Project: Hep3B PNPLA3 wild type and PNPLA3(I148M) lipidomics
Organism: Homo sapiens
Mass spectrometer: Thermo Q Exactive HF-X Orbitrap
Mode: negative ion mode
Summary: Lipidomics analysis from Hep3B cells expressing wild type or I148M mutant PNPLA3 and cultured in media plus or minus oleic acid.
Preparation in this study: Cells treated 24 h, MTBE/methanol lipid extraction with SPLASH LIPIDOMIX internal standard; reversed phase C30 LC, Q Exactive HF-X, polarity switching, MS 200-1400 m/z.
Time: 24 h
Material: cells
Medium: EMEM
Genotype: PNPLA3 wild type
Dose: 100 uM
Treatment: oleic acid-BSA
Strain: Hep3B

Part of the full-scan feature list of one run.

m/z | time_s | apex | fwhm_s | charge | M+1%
720.6516 | 1085 | 1.1e5 | 6 | 1 | 44
737.5804 | 1085 | 9.3e4 | 135 | - | -
964.6238 | 1085 | 8.6e4 | 7 | 1 | 52
788.6392 | 1085 | 6.4e4 | 10 | - | -
789.6422 | 1085 | 5.6e4 | 6 | - | -
1444.9348 | 1085 | 3.7e4 | 14 | - | -
1017.8370 | 1085 | 3.7e4 | 30 | - | -
230.9313 | 1086 | 7.9e4 | 156 | - | -
1039.9023 | 1086 | 6.3e4 | 6 | - | -
708.6518 | 1087 | 2.4e5 | 5 | - | -
776.6389 | 1087 | 1.7e5 | 6 | - | -
844.5957 | 1087 | 1.0e5 | 42 | 1 | 37
720.5904 | 1087 | 5.7e4 | 22 | - | -
567.5362 | 1087 | 5.0e4 | 113 | - | -
1393.9129 | 1088 | 5.3e4 | 15 | 1 | 76
248.8890 | 1088 | 4.1e4 | 26 | - | -
1343.9007 | 1089 | 1.3e5 | 11 | 1 | 79
734.6288 | 1090 | 1.2e5 | 5 | 1 | 53
248.9482 | 1090 | 3.6e4 | 13 | - | -
696.6516 | 1091 | 2.7e5 | 6 | 1 | 47
666.6410 | 1091 | 2.3e5 | 5 | 1 | 44
764.6396 | 1091 | 1.7e5 | 6 | 1 | 54
234.9292 | 1091 | 8.8e4 | 172 | - | -
1392.9017 | 1091 | 4.8e4 | 12 | - | -
1469.9474 | 1092 | 6.0e4 | 13 | 1 | 72
748.6168 | 1092 | 4.7e4 | 37 | - | -
684.4556 | 1093 | 3.8e4 | 6 | 2 | 68
1419.9300 | 1093 | 1.4e5 | 13 | 1 | 87
816.6491 | 1093 | 3.9e4 | 8 | - | -
1391.8984 | 1095 | 5.5e4 | 12 | - | -
697.4635 | 1097 | 6.3e4 | 7 | 2 | 70
1496.9661 | 1097 | 4.3e4 | 10 | - | -
1417.9146 | 1098 | 1.3e5 | 8 | 1 | 92
1445.9466 | 1099 | 2.3e5 | 12 | 1 | 83
698.6229 | 1099 | 5.5e4 | 5 | - | -
1485.8995 | 1099 | 4.1e4 | 8 | 1 | 80
823.6249 | 1099 | 4.0e4 | 21 | - | -
764.6068 | 1099 | 3.7e4 | 27 | - | -
776.6389 | 1100 | 2.6e5 | 6 | 1 | 71
692.6567 | 1100 | 4.5e4 | 5 | 1 | 54
1467.9296 | 1100 | 4.1e4 | 7 | 1 | 97
249.0349 | 1101 | 4.1e4 | 19 | - | -
764.6408 | 1102 | 4.9e4 | 5 | - | -
696.6517 | 1103 | 1.3e5 | 5 | 1 | 46
943.7204 | 1103 | 5.0e4 | 20 | - | -
1443.9293 | 1104 | 1.3e5 | 8 | 1 | 104
1065.8104 | 1105 | 1.0e5 | 5 | 1 | 70
763.6039 | 1105 | 1.0e5 | 64 | - | -
706.6726 | 1105 | 9.8e4 | 5 | 1 | 61
942.7178 | 1105 | 8.7e4 | 20 | - | -
710.4713 | 1105 | 5.2e4 | 8 | 2 | 90
1471.9629 | 1106 | 1.7e5 | 16 | 1 | 83
1511.9157 | 1106 | 5.0e4 | 11 | 1 | 79
1039.7950 | 1108 | 3.4e5 | 6 | 1 | 59
887.7228 | 1109 | 1.2e5 | 23 | 1 | 75
842.6660 | 1109 | 7.7e4 | 6 | 1 | 63
874.6917 | 1109 | 4.9e4 | 27 | 1 | 55
520.9099 | 1110 | 3.1e5 | 64 | - | -
537.5252 | 1110 | 2.2e5 | 137 | 1 | 48
1383.9324 | 1110 | 9.7e4 | 10 | 1 | 95
820.7404 | 1110 | 7.5e4 | 6 | 1 | 58
248.8910 | 1110 | 4.5e4 | 8 | - | -
1469.9453 | 1112 | 9.8e4 | 19 | 1 | 69
656.8854 | 1112 | 5.0e4 | 68 | - | -
248.9481 | 1112 | 4.4e4 | 24 | - | -
1409.9502 | 1114 | 1.2e5 | 9 | 1 | 104
1345.9166 | 1114 | 1.2e5 | 11 | 1 | 69
248.8864 | 1114 | 5.1e4 | 20 | - | -
846.7556 | 1114 | 3.8e4 | 10 | 1 | 72
670.6281 | 1115 | 6.4e4 | 4 | 1 | 34
697.6470 | 1115 | 3.8e4 | 4 | - | -
891.6892 | 1117 | 4.4e4 | 22 | - | -
248.8908 | 1117 | 3.9e4 | 8 | - | -
1394.9176 | 1118 | 6.8e4 | 11 | - | -
849.6782 | 1119 | 4.4e4 | 25 | - | -
916.7023 | 1120 | 1.1e5 | 34 | - | -
1393.9141 | 1121 | 8.4e4 | 13 | - | -
890.6856 | 1121 | 6.5e4 | 27 | - | -
1435.9692 | 1122 | 9.4e4 | 7 | 1 | 68
1497.9749 | 1122 | 7.7e4 | 15 | 1 | 84
1555.9036 | 1122 | 4.3e4 | 11 | 1 | 121
698.4714 | 1122 | 1.0e5 | 9 | 2 | 65
917.7051 | 1122 | 5.9e4 | 35 | - | -
249.0312 | 1122 | 5.1e4 | 14 | - | -
1012.8155 | 1122 | 4.1e4 | 17 | - | -
841.6266 | 1122 | 3.8e4 | 74 | - | -
1419.9303 | 1123 | 2.4e5 | 10 | 1 | 86
722.6672 | 1123 | 2.2e5 | 8 | 1 | 52
790.6555 | 1123 | 1.2e5 | 8 | 1 | 39
1487.9177 | 1123 | 8.6e4 | 8 | 1 | 68
848.6750 | 1123 | 6.4e4 | 33 | - | -
595.5676 | 1123 | 4.5e4 | 70 | - | -
735.5817 | 1124 | 2.1e5 | 156 | - | -
757.6465 | 1125 | 3.8e4 | 85 | - | -
1011.8109 | 1126 | 6.1e4 | 20 | - | -
840.6215 | 1127 | 5.1e4 | 62 | - | -
748.6182 | 1127 | 5.1e4 | 38 | - | -
712.4827 | 1127 | 5.0e4 | 8 | - | -
846.7555 | 1128 | 6.5e4 | 4 | - | -
1495.9609 | 1128 | 6.3e4 | 10 | 1 | 89
1513.9331 | 1129 | 1.3e5 | 8 | 1 | 96
1473.9771 | 1130 | 3.4e5 | 13 | 1 | 80
747.6161 | 1130 | 2.0e5 | 136 | - | -
834.7558 | 1130 | 1.4e5 | 5 | 1 | 60
736.5851 | 1130 | 1.2e5 | 107 | - | -
711.4791 | 1130 | 1.1e5 | 7 | 2 | 94
1581.9211 | 1130 | 6.8e4 | 8 | 1 | 87
902.7425 | 1130 | 3.8e4 | 4 | - | -
1507.9145 | 1130 | 3.6e4 | 8 | - | -
856.6798 | 1130 | 7.5e4 | 5 | - | -
329.2332 | 1130 | 4.3e4 | 91 | - | -
659.4537 | 1130 | 4.0e4 | 41 | - | -
1649.9072 | 1130 | 3.6e4 | 11 | 1 | 89
551.5408 | 1131 | 2.0e5 | 92 | - | -
741.5687 | 1131 | 4.1e4 | 66 | - | -
816.6080 | 1131 | 3.7e4 | 62 | - | -
1385.9484 | 1132 | 1.2e5 | 11 | 1 | 78
715.6128 | 1133 | 7.8e4 | 136 | - | -
473.2825 | 1134 | 9.3e4 | 23 | - | -
1607.9345 | 1134 | 6.1e4 | 8 | 1 | 62
1471.9608 | 1135 | 2.4e5 | 11 | 1 | 84
724.4868 | 1135 | 8.6e4 | 10 | 2 | 67
1539.9498 | 1135 | 6.5e4 | 11 | 1 | 102
859.5888 | 1136 | 2.4e5 | 148 | - | -
280.9828 | 1136 | 5.3e4 | 151 | - | -
716.6162 | 1136 | 4.1e4 | 118 | - | -
839.6186 | 1137 | 7.5e4 | 80 | - | -
1433.9456 | 1137 | 4.7e4 | 7 | 1 | 84
1411.9645 | 1138 | 2.6e5 | 9 | 1 | 78
694.6723 | 1138 | 3.7e4 | 4 | - | -
967.8451 | 1139 | 5.5e4 | 4 | 1 | 64
1437.9811 | 1142 | 2.0e5 | 8 | 1 | 95
717.6124 | 1142 | 3.8e4 | 10 | - | -
1396.9323 | 1143 | 4.6e4 | 13 | - | -
1459.9633 | 1143 | 4.0e4 | 9 | 1 | 102
1373.9479 | 1144 | 2.7e5 | 11 | 1 | 86
1347.9305 | 1144 | 4.1e4 | 9 | 1 | 81
248.8849 | 1145 | 7.0e4 | 8 | - | -
1499.9891 | 1145 | 5.6e4 | 38 | 1 | 94
846.7559 | 1145 | 5.5e4 | 8 | - | -
248.9725 | 1146 | 2.9e5 | 159 | - | -
1489.9336 | 1146 | 7.8e4 | 10 | - | -
820.7405 | 1146 | 6.1e4 | 5 | - | -
1421.9458 | 1147 | 2.2e5 | 12 | 1 | 90
822.7562 | 1147 | 7.6e4 | 4 | 1 | 81
699.4789 | 1147 | 7.1e4 | 7 | 2 | 94
214.4739 | 1147 | 6.9e4 | 16 | - | -
528.4697 | 1148 | 1.8e5 | 69 | - | -
916.7580 | 1148 | 9.5e4 | 5 | 1 | 55
552.5443 | 1148 | 8.7e4 | 78 | - | -
236.1051 | 1148 | 7.2e4 | 160 | - | -
315.2538 | 1148 | 4.6e4 | 45 | - | -
847.7596 | 1148 | 3.8e4 | 8 | - | -
1517.9540 | 1149 | 5.6e4 | 11 | - | -
1509.9290 | 1149 | 3.9e4 | 10 | 1 | 84
1557.9220 | 1149 | 3.9e4 | 15 | 1 | 108
727.6000 | 1150 | 6.6e4 | 14 | - | -
1490.9376 | 1150 | 6.0e4 | 14 | - | -
1502.0047 | 1150 | 4.6e4 | 44 | - | -
1651.9231 | 1150 | 4.3e4 | 11 | 1 | 91
712.4869 | 1151 | 1.5e5 | 10 | 2 | 78
1583.9358 | 1151 | 7.5e4 | 10 | 1 | 90
874.7874 | 1151 | 4.0e4 | 7 | - | -
555.4982 | 1152 | 3.3e5 | 92 | 1 | 48
1515.9478 | 1152 | 1.4e5 | 10 | 1 | 85
1497.9751 | 1152 | 5.9e4 | 20 | 1 | 97
213.9105 | 1152 | 4.1e4 | 22 | - | -
226.9109 | 1152 | 3.6e4 | 47 | - | -
293.1758 | 1153 | 2.9e5 | 184 | - | -
248.9723 | 1153 | 2.7e5 | 9 | - | -
265.1478 | 1153 | 3.6e4 | 60 | - | -
1475.9913 | 1153 | 3.2e5 | 14 | 1 | 81
727.6480 | 1153 | 6.0e4 | 69 | - | -
290.8656 | 1153 | 4.2e4 | 14 | - | -
500.4386 | 1155 | 1.1e5 | 71 | - | -
1541.9631 | 1155 | 9.8e4 | 11 | 1 | 110
1609.9506 | 1155 | 9.1e4 | 9 | 1 | 65
687.4858 | 1155 | 3.7e4 | 11 | - | -
583.5300 | 1156 | 2.7e5 | 90 | - | -
725.4949 | 1156 | 1.1e5 | 10 | 2 | 75
294.1792 | 1156 | 6.7e4 | 111 | - | -
708.6887 | 1156 | 4.8e4 | 5 | - | -
1294.1254 | 1157 | 7.0e4 | 5 | 1 | 58
862.6856 | 1157 | 5.7e4 | 5 | 1 | 62
565.5563 | 1158 | 2.4e5 | 82 | 1 | 41
1387.9631 | 1158 | 6.1e4 | 10 | 1 | 69
1413.9789 | 1160 | 1.6e5 | 12 | 1 | 81
313.2383 | 1160 | 4.4e4 | 60 | - | -
482.3357 | 1160 | 4.0e4 | 60 | - | -
481.3322 | 1163 | 1.0e5 | 60 | - | -
288.1397 | 1163 | 4.9e4 | 43 | - | -
1461.9755 | 1163 | 4.9e4 | 9 | 1 | 90
297.0590 | 1163 | 4.9e4 | 15 | - | -
1007.8967 | 1163 | 4.0e4 | 51 | - | -
1439.9951 | 1164 | 2.3e5 | 9 | 1 | 71
249.0291 | 1164 | 8.6e4 | 15 | - | -
488.8935 | 1164 | 3.8e4 | 6 | - | -
1479.0126 | 1165 | 1.6e5 | 25 | - | -
248.8848 | 1165 | 8.9e4 | 13 | - | -
848.7721 | 1165 | 7.0e4 | 5 | - | -
